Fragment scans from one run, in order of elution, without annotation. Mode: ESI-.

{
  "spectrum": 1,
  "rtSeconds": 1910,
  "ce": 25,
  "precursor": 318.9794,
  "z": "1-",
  "mz": [118.9923, 168.9893, 202.0788, 318.9798],
  "intensity": [388, 999, 203, 593]
}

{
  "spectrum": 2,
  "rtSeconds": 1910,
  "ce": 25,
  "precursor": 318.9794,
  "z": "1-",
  "mz": [118.9923, 168.9893, 169.9927, 202.0788, 202.1010, 318.9798],
  "intensity": [429, 999, 47, 401, 48, 821]
}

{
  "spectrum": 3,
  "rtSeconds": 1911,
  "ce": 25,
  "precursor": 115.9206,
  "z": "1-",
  "mz": [99.9255, 109.9841, 115.9204],
  "intensity": [807, 41, 999]
}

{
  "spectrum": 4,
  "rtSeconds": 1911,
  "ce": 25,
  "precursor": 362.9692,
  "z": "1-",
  "mz": [118.9923, 168.9893, 202.0788, 202.1012, 202.1074, 318.9798],
  "intensity": [276, 999, 785, 90, 52, 503]
}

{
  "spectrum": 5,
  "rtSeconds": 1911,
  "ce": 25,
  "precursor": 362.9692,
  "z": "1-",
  "mz": [118.9923, 168.9893, 202.0788, 202.0959, 202.1009, 202.1074, 202.8879, 318.9798],
  "intensity": [275, 845, 999, 126, 102, 52, 50, 561]
}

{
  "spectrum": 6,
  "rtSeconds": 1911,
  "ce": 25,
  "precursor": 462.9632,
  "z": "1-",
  "mz": [202.0498, 202.0788, 202.1011],
  "intensity": [83, 999, 89]
}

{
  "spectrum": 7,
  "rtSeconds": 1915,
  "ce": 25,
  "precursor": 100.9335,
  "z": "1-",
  "mz": [57.2633, 58.7673, 61.7744, 77.6396, 83.9304, 100.9332],
  "intensity": [58, 58, 56, 57, 95, 999]
}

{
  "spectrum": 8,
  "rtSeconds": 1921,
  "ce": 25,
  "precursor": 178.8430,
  "mz": [139.1310, 150.9344, 150.9413, 178.8420],
  "intensity": [165, 280, 327, 999]
}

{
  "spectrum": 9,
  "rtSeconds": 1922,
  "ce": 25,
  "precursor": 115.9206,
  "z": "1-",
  "mz": [73.0291, 99.9255, 100.9257, 115.9204],
  "intensity": [187, 999, 69, 649]
}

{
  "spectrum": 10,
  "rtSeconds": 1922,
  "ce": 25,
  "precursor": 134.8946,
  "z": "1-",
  "mz": [56.1050, 59.2530, 70.7013, 99.9255, 116.6295, 134.8944],
  "intensity": [38, 38, 36, 139, 43, 999]
}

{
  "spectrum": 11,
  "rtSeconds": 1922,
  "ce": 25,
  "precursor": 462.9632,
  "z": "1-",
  "mz": [202.0788, 202.1013, 202.1074, 218.9862],
  "intensity": [999, 108, 54, 41]
}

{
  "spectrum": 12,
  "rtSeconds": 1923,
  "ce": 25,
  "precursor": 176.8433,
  "mz": [65.9522, 79.9731, 90.0199, 136.0647, 158.9959, 174.8125, 176.8434],
  "intensity": [90, 102, 92, 98, 97, 99, 999]
}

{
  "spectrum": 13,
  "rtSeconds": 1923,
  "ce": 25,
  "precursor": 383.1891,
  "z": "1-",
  "mz": [84.9384, 99.9256, 100.9334, 116.9283, 202.0788, 202.1012, 202.1074, 339.1991, 383.1896],
  "intensity": [40, 46, 63, 253, 921, 94, 62, 44, 999]
}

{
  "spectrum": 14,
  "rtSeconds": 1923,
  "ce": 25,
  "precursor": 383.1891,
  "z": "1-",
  "mz": [84.9384, 99.9255, 100.9333, 116.9283, 117.9285, 202.0788, 202.1008, 202.1075, 321.1895, 339.1995, 383.1896],
  "intensity": [165, 104, 224, 744, 92, 999, 93, 54, 49, 101, 634]
}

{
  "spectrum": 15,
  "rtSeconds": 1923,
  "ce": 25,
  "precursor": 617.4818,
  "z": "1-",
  "mz": [202.0433, 202.0788, 202.1012, 202.1077, 363.1855, 531.3743, 601.4529],
  "intensity": [46, 999, 95, 48, 85, 117, 122]
}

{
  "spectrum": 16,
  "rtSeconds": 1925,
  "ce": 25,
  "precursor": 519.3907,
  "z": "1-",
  "mz": [202.0441, 202.0788, 202.1013, 202.1074],
  "intensity": [50, 999, 93, 42]
}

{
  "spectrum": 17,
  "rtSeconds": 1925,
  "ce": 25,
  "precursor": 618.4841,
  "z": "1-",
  "mz": [202.0788, 202.1011, 202.1079, 363.1849, 531.3746, 532.3770, 601.4527, 602.4548],
  "intensity": [999, 91, 54, 52, 60, 72, 54, 83]
}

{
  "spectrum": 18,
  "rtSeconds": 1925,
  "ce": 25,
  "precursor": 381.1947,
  "mz": [202.0432, 202.0788, 202.1011, 202.1074, 381.1954],
  "intensity": [41, 999, 99, 48, 77]
}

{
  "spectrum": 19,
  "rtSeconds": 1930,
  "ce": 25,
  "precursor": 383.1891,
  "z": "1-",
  "mz": [84.9385, 99.9256, 100.9335, 116.9284, 202.0437, 202.0788, 202.1013, 202.1074, 339.1994, 383.1892],
  "intensity": [45, 34, 59, 215, 39, 620, 56, 27, 46, 999]
}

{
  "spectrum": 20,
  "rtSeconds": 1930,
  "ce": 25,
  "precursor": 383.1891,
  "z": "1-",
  "mz": [84.9384, 100.9333, 116.9283, 202.0788, 202.1010, 202.1075, 339.1994, 383.1897],
  "intensity": [42, 88, 322, 999, 107, 57, 77, 921]
}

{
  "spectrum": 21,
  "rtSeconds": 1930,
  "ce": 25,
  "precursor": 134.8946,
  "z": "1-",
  "mz": [52.2572, 53.0165, 59.3792, 82.3997, 88.4865, 93.7263, 116.3219, 116.9209, 134.8944],
  "intensity": [68, 78, 66, 78, 76, 70, 77, 82, 999]
}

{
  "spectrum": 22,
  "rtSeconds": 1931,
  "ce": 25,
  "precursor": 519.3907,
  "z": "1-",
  "mz": [202.0500, 202.0788, 202.1013],
  "intensity": [82, 999, 112]
}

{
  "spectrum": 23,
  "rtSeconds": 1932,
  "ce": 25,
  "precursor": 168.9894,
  "mz": [82.9218, 108.1062, 142.8689, 147.0287, 168.9893],
  "intensity": [107, 104, 120, 105, 999]
}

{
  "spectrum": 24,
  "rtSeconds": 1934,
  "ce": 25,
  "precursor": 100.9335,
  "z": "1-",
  "mz": [83.9305, 100.9333],
  "intensity": [71, 999]
}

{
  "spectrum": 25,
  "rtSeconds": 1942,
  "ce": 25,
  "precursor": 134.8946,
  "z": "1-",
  "mz": [94.9530, 99.9256, 100.9380, 127.8551, 134.8944],
  "intensity": [46, 63, 43, 46, 999]
}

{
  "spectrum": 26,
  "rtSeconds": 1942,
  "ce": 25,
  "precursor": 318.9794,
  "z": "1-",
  "mz": [118.9923, 168.9893, 202.0788, 202.1010, 318.9798],
  "intensity": [370, 999, 520, 52, 613]
}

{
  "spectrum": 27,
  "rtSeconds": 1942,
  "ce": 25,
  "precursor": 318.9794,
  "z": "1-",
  "mz": [118.9923, 168.9893, 169.9926, 202.0788, 202.1010, 318.9798],
  "intensity": [340, 999, 52, 431, 46, 710]
}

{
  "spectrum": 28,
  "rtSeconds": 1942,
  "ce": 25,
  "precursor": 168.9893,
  "mz": [58.7120, 72.1178, 82.2927, 104.4268, 122.4933, 150.9078, 150.9405, 168.9893],
  "intensity": [82, 80, 81, 87, 85, 99, 116, 999]
}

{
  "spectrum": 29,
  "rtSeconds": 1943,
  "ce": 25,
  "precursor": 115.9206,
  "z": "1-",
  "mz": [92.9820, 99.9255, 111.1477, 115.9204],
  "intensity": [27, 491, 30, 999]
}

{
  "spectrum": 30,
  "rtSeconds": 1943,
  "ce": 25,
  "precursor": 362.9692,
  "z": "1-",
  "mz": [118.9923, 168.9893, 202.0788, 202.1011, 202.1075, 318.9797],
  "intensity": [372, 999, 884, 106, 49, 587]
}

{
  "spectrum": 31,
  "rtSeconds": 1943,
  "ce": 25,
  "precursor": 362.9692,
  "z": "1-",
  "mz": [118.9923, 168.9893, 202.0788, 202.1013, 318.9798, 319.9835],
  "intensity": [348, 999, 880, 115, 730, 62]
}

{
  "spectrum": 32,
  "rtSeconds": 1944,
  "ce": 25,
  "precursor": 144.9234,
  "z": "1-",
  "mz": [100.9333, 107.6874, 115.9206],
  "intensity": [999, 41, 67]
}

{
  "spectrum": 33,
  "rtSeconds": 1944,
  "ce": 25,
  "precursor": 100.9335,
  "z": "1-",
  "mz": [83.9305, 99.0709, 100.9333],
  "intensity": [137, 35, 999]
}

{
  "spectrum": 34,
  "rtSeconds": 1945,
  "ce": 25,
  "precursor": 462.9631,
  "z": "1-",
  "mz": [202.0431, 202.0788, 202.1011, 202.1079],
  "intensity": [42, 999, 107, 48]
}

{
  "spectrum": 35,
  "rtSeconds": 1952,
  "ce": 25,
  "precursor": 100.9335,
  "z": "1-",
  "mz": [64.9378, 83.9304, 89.8956, 100.9333],
  "intensity": [31, 189, 27, 999]
}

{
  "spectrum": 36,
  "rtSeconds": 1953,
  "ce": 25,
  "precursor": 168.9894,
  "mz": [53.7077, 53.7094, 58.6399, 67.1422, 68.4732, 69.0632, 70.7015, 79.2661, 91.9007, 96.2388, 114.7576, 120.5291, 168.9893],
  "intensity": [214, 217, 189, 235, 202, 193, 211, 195, 221, 223, 250, 208, 999]
}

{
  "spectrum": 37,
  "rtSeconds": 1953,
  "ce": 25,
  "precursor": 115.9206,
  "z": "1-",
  "mz": [73.0291, 99.9255, 100.9257, 115.9204],
  "intensity": [180, 999, 80, 579]
}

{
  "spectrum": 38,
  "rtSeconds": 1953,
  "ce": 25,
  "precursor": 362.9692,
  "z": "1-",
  "mz": [118.9923, 168.9893, 202.0788, 202.1010, 202.1078, 318.9798],
  "intensity": [144, 531, 999, 115, 61, 293]
}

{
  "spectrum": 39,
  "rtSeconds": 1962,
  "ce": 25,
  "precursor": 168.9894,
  "mz": [53.0605, 65.9818, 105.0766, 168.9894],
  "intensity": [187, 206, 183, 999]
}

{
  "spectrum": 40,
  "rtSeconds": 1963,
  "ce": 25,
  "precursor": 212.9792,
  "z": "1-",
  "mz": [202.0442, 202.0788, 202.1013],
  "intensity": [54, 999, 102]
}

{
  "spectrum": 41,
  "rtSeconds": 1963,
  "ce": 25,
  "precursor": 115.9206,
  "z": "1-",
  "mz": [56.1886, 72.7631, 73.0291, 73.4458, 77.7738, 99.9255, 115.9204],
  "intensity": [47, 44, 126, 49, 46, 999, 692]
}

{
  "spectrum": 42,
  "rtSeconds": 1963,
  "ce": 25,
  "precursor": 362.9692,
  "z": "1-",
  "mz": [118.9923, 168.9893, 202.0439, 202.0788, 202.1012, 202.1075, 318.9797],
  "intensity": [232, 785, 61, 999, 104, 61, 731]
}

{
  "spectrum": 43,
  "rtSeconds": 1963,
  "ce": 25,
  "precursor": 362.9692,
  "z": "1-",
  "mz": [118.9923, 168.9893, 202.0450, 202.0499, 202.0788, 202.1008, 202.1075, 318.9797],
  "intensity": [158, 498, 40, 47, 999, 102, 55, 400]
}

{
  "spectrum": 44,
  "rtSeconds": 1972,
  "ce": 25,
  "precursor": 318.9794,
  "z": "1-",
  "mz": [118.9923, 168.9893, 202.0788, 202.1010, 318.9798],
  "intensity": [372, 999, 479, 54, 523]
}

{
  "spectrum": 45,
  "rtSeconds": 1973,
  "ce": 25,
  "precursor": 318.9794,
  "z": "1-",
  "mz": [118.9924, 168.9893, 202.0788, 202.1012, 202.1073, 318.9799],
  "intensity": [300, 711, 999, 118, 49, 422]
}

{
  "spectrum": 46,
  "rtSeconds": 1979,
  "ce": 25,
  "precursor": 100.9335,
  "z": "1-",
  "mz": [52.2110, 55.8294, 80.4489, 83.9305, 100.9333],
  "intensity": [34, 31, 33, 81, 999]
}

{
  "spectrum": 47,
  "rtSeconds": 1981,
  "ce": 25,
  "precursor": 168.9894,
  "mz": [82.0497, 107.0403, 158.8783, 168.9894],
  "intensity": [252, 306, 280, 999]
}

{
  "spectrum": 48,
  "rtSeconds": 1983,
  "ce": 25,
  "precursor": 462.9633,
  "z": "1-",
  "mz": [202.0501, 202.0788, 202.1009],
  "intensity": [79, 999, 88]
}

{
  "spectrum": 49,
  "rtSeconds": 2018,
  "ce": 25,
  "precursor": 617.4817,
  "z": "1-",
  "mz": [202.0500, 202.0788, 202.1009, 202.1074],
  "intensity": [78, 999, 89, 45]
}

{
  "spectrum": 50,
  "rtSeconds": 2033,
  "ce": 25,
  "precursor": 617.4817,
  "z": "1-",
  "mz": [202.0435, 202.0788, 202.1011, 202.1078],
  "intensity": [66, 999, 88, 49]
}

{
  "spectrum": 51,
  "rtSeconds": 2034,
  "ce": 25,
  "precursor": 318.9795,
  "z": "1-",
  "mz": [118.9923, 168.9893, 202.0446, 202.0788, 202.1011, 202.1073, 318.9799],
  "intensity": [145, 261, 44, 999, 93, 45, 141]
}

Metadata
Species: Homo sapiens
Acquired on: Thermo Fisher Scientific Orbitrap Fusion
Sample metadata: material: infant stool; extract: methanol; clinical group: maternal vitamin D deficient (25-D <20 ng/mL); chromatography: Reversed phase; Phenomenex Luna C18 (100 mm x 1 mm, 3-micron, 100 angstrom Pore); sample source: Infant Stool MS Ionization; vitamin d status: Low
Data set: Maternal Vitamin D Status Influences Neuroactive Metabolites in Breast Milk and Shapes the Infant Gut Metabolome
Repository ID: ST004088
